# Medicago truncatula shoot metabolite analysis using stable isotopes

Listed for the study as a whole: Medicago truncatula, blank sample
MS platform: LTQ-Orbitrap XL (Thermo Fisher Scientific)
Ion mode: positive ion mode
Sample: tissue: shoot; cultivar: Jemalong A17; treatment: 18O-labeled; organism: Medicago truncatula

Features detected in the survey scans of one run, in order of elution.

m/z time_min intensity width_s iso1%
291.086 19.64 1.3e5 12 -
232.118 19.64 1.1e5 8 -
404.155 19.67 2.7e5 8 23
331.079 19.67 2.3e5 12 16
408.237 19.67 1.4e5 18 -
189.127 19.67 1.4e5 8 -
316.139 19.67 1.2e5 8 -
409.111 19.67 1.1e5 8 -
237.605 19.70 5.2e5 8 26
395.230 19.70 4.9e5 8 21
231.173 19.70 3.7e5 8 15
408.248 19.70 3.6e5 8 23
440.288 19.70 3.2e5 8 20
236.603 19.70 3.1e5 8 22
393.226 19.70 3.0e5 8 19
209.154 19.70 2.9e5 8 12
226.097 19.70 2.3e5 8 19
413.202 19.70 2.3e5 8 -
809.431 19.70 2.2e5 8 -
804.475 19.70 2.1e5 8 -
217.092 19.70 2.1e5 8 26
806.480 19.70 2.0e5 8 -
438.284 19.70 2.0e5 8 -
811.435 19.70 2.0e5 8 -
414.203 19.70 1.7e5 8 -
216.090 19.70 1.4e5 9 -
225.095 19.70 1.2e5 9 -
229.169 19.70 1.1e5 8 -
479.183 19.70 9.8e4 8 -
391.221 19.70 9.4e4 9 -
169.147 19.70 9.3e4 8 -
420.763 19.73 4.6e5 8 41
351.157 19.73 3.0e5 9 17
421.766 19.73 3.0e5 8 40
349.153 19.73 1.9e5 8 -
378.156 19.73 1.4e5 8 -
739.339 19.73 1.4e5 8 -
734.384 19.73 1.3e5 8 -
391.150 19.73 1.1e5 9 -
386.195 19.73 9.3e4 8 -
